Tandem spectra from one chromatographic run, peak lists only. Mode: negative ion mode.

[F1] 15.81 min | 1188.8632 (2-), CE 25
152.995  14 / 255.232  5 / 279.233  99 / 280.236  19 / 281.248  100 / 282.252  16 / 307.264  5 / 415.226  31 / 416.228  6 / 417.241  12 / 593.365  5 / 593.871  5 / 712.487  5 / 712.990  5 / 725.495  19 / 725.995  21 / 726.496  5 / 1169.742  4

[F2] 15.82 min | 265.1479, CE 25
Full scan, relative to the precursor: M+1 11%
96.959  7 / 265.148  100

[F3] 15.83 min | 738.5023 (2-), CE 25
152.995  15 / 255.234  5 / 279.233  100 / 280.236  15 / 281.248  51 / 282.251  6 / 301.213  5 / 303.233  10 / 307.264  51 / 308.267  8 / 309.279  8 / 415.225  31 / 416.231  6 / 417.243  7 / 443.257  5 / 738.505  14

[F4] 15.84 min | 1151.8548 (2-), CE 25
98.268  5 / 152.995  14 / 279.199  5 / 279.233  95 / 280.236  22 / 281.248  100 / 282.252  19 / 301.240  7 / 415.226  27 / 416.228  5 / 417.240  14 / 725.493  16 / 725.995  27 / 726.502  7

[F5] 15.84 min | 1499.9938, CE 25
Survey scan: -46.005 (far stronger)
78.958  15 / 82.010  7 / 86.977  7 / 97.051  7 / 110.933  8 / 119.059  6 / 152.995  30 / 279.233  100 / 281.248  28 / 301.206  13 / 306.369  7 / 307.263  15 / 415.227  27 / 440.695  8 / 855.458  18 / 881.478  15 / 1258.866  7 / 1321.860  8 / 1385.617  8 / 1497.364  7 / 1499.988  92

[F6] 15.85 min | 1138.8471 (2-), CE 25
81.133  7 / 83.581  7 / 91.504  6 / 110.934  7 / 127.986  6 / 152.995  13 / 231.311  8 / 247.248  7 / 253.216  13 / 255.233  25 / 279.233  100 / 280.237  23 / 281.249  74 / 282.251  13 / 285.520  8 / 287.269  7 / 298.661  7 / 389.214  8 / 391.230  8 / 415.227  25 / 712.492  15 / 712.988  20 / 725.995  12 / 868.682  9 / 2101.824  9 / 2106.056  9

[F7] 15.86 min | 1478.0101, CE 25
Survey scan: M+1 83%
78.958  24 / 152.995  41 / 279.233  100 / 280.237  6 / 281.248  24 / 307.264  19 / 309.280  5 / 415.226  44 / 417.241  5 / 433.237  16 / 443.258  5 / 695.465  6 / 697.481  22 / 723.498  23 / 725.511  7 / 1478.014  33

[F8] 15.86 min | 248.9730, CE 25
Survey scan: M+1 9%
99.925  1 / 248.973  100

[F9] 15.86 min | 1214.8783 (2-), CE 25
84.693  9 / 87.779  8 / 88.451  8 / 110.940  9 / 115.032  9 / 115.491  8 / 152.995  20 / 218.543  8 / 279.233  100 / 280.236  15 / 281.249  69 / 282.252  13 / 301.219  31 / 307.264  23 / 415.224  23 / 726.003  12 / 739.001  12 / 794.228  8 / 1324.517  11 / 1563.348  10 / 1812.346  10

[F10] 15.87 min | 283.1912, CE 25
157.060  9 / 219.926  9 / 221.192  9 / 224.090  8 / 239.202  11 / 265.181  16 / 283.194  100

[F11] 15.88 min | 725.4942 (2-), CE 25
152.995  13 / 279.233  100 / 280.236  16 / 281.248  95 / 282.252  12 / 415.226  28 / 416.229  5 / 417.241  11 / 593.373  4 / 725.495  10 / 1169.743  4

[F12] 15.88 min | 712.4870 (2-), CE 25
152.995  17 / 253.217  19 / 255.233  27 / 256.236  4 / 279.233  100 / 280.237  14 / 281.248  79 / 282.253  10 / 301.229  5 / 389.211  6 / 391.225  11 / 415.225  22 / 417.240  8 / 580.367  5 / 712.484  11

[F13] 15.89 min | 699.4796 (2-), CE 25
142.426  17 / 152.481  18 / 152.996  25 / 156.303  18 / 162.604  22 / 253.217  24 / 255.232  92 / 279.233  100 / 280.237  26 / 281.249  61 / 301.213  68 / 306.777  20 / 1264.452  24

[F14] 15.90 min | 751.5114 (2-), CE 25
77.246  11 / 126.221  11 / 152.995  21 / 228.731  21 / 278.263  10 / 279.233  80 / 280.235  21 / 301.216  13 / 307.265  100 / 308.267  30 / 310.022  10 / 415.225  22

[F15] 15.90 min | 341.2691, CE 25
75.008  100 / 89.024  26 / 119.033  21 / 239.043  26 / 281.088  24 / 283.266  57 / 297.243  42 / 301.211  23

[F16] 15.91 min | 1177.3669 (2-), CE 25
152.995  15 / 279.233  100 / 280.236  25 / 281.248  76 / 282.251  19 / 307.264  16 / 415.226  30 / 416.230  8 / 417.241  9 / 593.371  6 / 725.494  4 / 725.998  15 / 726.494  7 / 738.498  10 / 739.008  10

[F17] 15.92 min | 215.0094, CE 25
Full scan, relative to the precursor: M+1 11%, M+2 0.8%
154.947  1 / 215.009  100

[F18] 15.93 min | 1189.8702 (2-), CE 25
152.995  13 / 279.233  100 / 280.236  20 / 281.248  86 / 282.252  15 / 307.265  14 / 415.225  30 / 416.229  7 / 417.241  10 / 593.372  4 / 725.493  13 / 725.996  18 / 738.499  4 / 739.006  8 / 1169.729  4

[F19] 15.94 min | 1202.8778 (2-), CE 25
78.671  5 / 110.944  5 / 152.995  16 / 279.233  100 / 280.235  21 / 281.248  53 / 282.253  12 / 301.213  15 / 305.247  7 / 307.265  42 / 308.267  11 / 309.281  5 / 415.224  32 / 416.231  8 / 417.238  7 / 725.497  5 / 738.496  18 / 739.003  19 / 739.508  6 / 868.244  4 / 1604.789  5 / 2271.128  5

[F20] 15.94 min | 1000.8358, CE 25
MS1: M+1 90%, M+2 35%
91.112  35 / 160.846  42 / 168.022  48 / 180.129  40 / 228.749  41 / 255.231  60 / 266.062  42 / 301.218  54 / 327.233  100 / 572.433  44 / 801.407  53

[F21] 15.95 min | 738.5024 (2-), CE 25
152.995  14 / 279.233  100 / 280.236  12 / 281.248  49 / 282.252  5 / 303.235  10 / 305.247  7 / 307.264  42 / 308.267  6 / 309.279  9 / 415.226  30 / 417.240  6 / 443.257  4 / 738.501  14

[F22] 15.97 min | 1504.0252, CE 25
78.672  17 / 109.316  16 / 152.995  40 / 279.232  100 / 301.226  21 / 307.264  42 / 350.632  21 / 415.227  39 / 432.673  21 / 468.005  19 / 723.503  30 / 978.258  20 / 1233.289  21 / 1504.029  37

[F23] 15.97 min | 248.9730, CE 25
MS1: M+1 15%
112.984  1 / 248.973  100

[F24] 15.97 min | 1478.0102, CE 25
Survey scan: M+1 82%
78.958  25 / 152.995  42 / 279.233  100 / 280.236  8 / 281.248  21 / 305.248  4 / 307.264  19 / 309.280  4 / 415.226  44 / 417.239  7 / 433.236  18 / 695.467  8 / 697.482  23 / 723.497  25 / 725.518  10 / 1478.010  39

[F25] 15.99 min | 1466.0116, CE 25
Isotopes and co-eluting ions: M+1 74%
78.958  22 / 152.995  40 / 279.232  100 / 281.248  33 / 295.263  28 / 415.225  39 / 428.074  13 / 433.235  17 / 697.479  34 / 703.329  16 / 1170.952  15 / 1466.010  42

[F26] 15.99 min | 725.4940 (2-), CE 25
152.995  15 / 279.233  100 / 280.236  20 / 281.248  93 / 282.252  12 / 283.263  4 / 415.226  28 / 416.229  7 / 417.241  9 / 725.495  10 / 1169.745  4

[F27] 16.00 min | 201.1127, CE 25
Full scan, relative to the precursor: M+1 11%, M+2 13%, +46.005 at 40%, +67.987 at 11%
93.082  3 / 97.028  7 / 139.075  6 / 139.112  23 / 141.054  4 / 157.086  11 / 158.892  15 / 159.894  4 / 168.049  4 / 183.065  6 / 183.102  17 / 201.113  100

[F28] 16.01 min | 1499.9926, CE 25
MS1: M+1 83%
137.994  14 / 152.995  34 / 187.906  12 / 234.773  13 / 279.233  100 / 281.249  20 / 301.222  47 / 356.894  13 / 415.226  35 / 530.219  13 / 611.253  14 / 616.365  15 / 977.498  15 / 1058.705  15 / 1500.012  82

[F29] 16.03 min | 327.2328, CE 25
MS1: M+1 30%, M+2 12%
75.007  32 / 229.196  30 / 283.242  100

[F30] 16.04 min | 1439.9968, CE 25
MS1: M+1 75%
78.958  54 / 152.995  84 / 168.012  37 / 267.234  49 / 279.233  100 / 281.250  52 / 301.234  87 / 314.000  33 / 415.224  45 / 570.424  31 / 685.480  39 / 695.460  37 / 1439.986  84

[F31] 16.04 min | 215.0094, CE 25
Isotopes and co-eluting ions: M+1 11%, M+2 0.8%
214.960  1 / 215.009  100 / 215.048  1 / 215.058  1 / 215.127  1

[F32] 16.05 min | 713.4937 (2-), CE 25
152.995  15 / 255.233  30 / 256.235  7 / 279.233  39 / 280.236  8 / 281.248  100 / 282.253  13 / 391.225  13 / 415.224  10 / 417.241  8 / 581.366  4 / 713.493  6

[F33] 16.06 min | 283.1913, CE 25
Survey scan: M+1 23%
114.887  10 / 211.208  9 / 239.202  15 / 265.181  26 / 283.195  100

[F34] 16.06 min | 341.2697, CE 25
75.008  100 / 236.136  17 / 239.041  38 / 281.089  43 / 283.265  27 / 297.244  66 / 301.215  68 / 301.251  23 / 341.270  23

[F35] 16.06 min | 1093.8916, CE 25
158.986  20 / 222.792  24 / 279.234  44 / 411.812  25 / 552.100  25 / 753.632  33 / 967.664  26 / 1033.869  100 / 1048.533  24

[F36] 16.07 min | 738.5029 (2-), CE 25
152.995  15 / 255.233  11 / 279.233  100 / 280.236  16 / 281.248  46 / 282.252  6 / 301.227  9 / 303.233  35 / 305.249  7 / 307.264  39 / 308.269  7 / 309.280  8 / 415.225  26 / 416.228  6 / 417.243  6 / 738.504  31

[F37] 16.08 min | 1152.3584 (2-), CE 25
84.247  8 / 94.980  7 / 98.268  10 / 108.415  7 / 152.994  15 / 247.810  8 / 255.233  57 / 279.233  49 / 280.237  13 / 281.248  100 / 282.251  20 / 301.209  16 / 301.241  9 / 391.226  11 / 415.228  16 / 452.545  9 / 713.485  15 / 1102.372  8 / 1451.807  9

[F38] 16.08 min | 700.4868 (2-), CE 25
110.239  8 / 152.995  21 / 173.642  6 / 224.371  7 / 255.233  100 / 256.234  11 / 279.233  81 / 280.235  10 / 281.248  87 / 293.708  8 / 301.237  25 / 391.225  44 / 392.231  7 / 411.113  9 / 435.426  8 / 449.986  8 / 576.380  8 / 686.926  9 / 700.487  22 / 766.118  7

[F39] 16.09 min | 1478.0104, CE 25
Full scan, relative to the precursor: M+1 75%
78.958  24 / 96.969  5 / 152.995  41 / 279.233  100 / 280.237  9 / 281.248  22 / 283.263  6 / 301.232  7 / 307.263  18 / 415.226  39 / 417.240  5 / 433.234  12 / 695.465  7 / 697.480  19 / 723.497  21 / 725.511  5 / 1478.012  43

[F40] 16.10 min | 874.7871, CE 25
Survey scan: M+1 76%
105.875  18 / 110.935  20 / 144.896  29 / 192.104  19 / 194.904  20 / 281.215  18 / 281.246  100 / 301.231  62 / 764.496  23 / 859.282  22

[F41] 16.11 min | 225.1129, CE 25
91.107  12 / 148.900  19 / 163.887  29 / 164.896  36 / 180.946  22 / 181.086  19 / 181.123  29 / 192.890  34 / 207.102  23 / 225.113  100

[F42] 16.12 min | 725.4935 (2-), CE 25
152.995  16 / 279.233  100 / 280.236  24 / 281.248  81 / 282.252  12 / 415.226  25 / 416.229  7 / 417.239  8 / 725.491  7

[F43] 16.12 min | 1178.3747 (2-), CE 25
152.995  13 / 255.233  15 / 279.233  75 / 280.236  21 / 281.248  100 / 282.252  20 / 283.262  4 / 301.201  5 / 301.238  5 / 307.266  12 / 391.226  6 / 415.225  20 / 416.226  5 / 417.241  13 / 713.495  8 / 725.495  8 / 725.993  10 / 726.497  21 / 726.996  5

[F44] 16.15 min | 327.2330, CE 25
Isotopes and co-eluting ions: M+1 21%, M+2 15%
75.007  29 / 229.195  22 / 283.243  100 / 301.230  88

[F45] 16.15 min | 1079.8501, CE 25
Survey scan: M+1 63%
116.926  13 / 117.081  14 / 119.950  13 / 255.233  49 / 279.233  22 / 301.213  57 / 348.895  17 / 403.359  50 / 478.483  16 / 482.855  15 / 670.943  16 / 673.128  15 / 823.611  92 / 1079.858  100

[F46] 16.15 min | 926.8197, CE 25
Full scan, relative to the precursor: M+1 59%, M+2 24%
108.130  43 / 279.233  100 / 301.239  75 / 307.111  46 / 380.211  54 / 676.565  59

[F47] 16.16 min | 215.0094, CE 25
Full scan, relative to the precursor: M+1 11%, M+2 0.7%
215.009  100 / 215.049  1 / 215.059  1 / 215.128  1

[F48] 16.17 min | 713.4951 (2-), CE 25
152.995  13 / 255.233  39 / 256.236  4 / 279.233  51 / 280.236  8 / 281.248  100 / 282.251  12 / 301.206  7 / 391.225  18 / 415.224  13 / 417.242  10 / 713.497  10 / 1145.743  4

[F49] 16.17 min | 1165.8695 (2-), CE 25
103.976  5 / 120.316  4 / 133.981  4 / 152.995  15 / 190.120  4 / 229.689  5 / 255.233  36 / 256.237  7 / 279.233  63 / 280.236  13 / 281.248  100 / 282.253  22 / 283.265  8 / 307.266  11 / 391.226  9 / 415.227  18 / 416.229  5 / 417.242  14 / 668.126  4 / 713.501  9 / 714.000  16 / 726.500  10 / 727.007  9 / 1534.989  6

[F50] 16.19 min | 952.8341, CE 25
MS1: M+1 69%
133.010  18 / 231.255  21 / 238.106  18 / 279.233  100

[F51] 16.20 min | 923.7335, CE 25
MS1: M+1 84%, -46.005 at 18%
98.116  37 / 288.697  35 / 301.218  100 / 391.716  39 / 560.312  37

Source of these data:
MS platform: Thermo Q Exactive Plus Orbitrap
Preparation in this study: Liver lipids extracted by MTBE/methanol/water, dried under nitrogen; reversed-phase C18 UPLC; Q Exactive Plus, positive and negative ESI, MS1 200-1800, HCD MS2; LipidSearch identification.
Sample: method: negative mode, reversed phase C18; run type: pooled QC; material: Liver; chromatography: Reversed phase; ACQUITY UPLC CSH C18 (100 x 2.1mm,1.7um)
Project: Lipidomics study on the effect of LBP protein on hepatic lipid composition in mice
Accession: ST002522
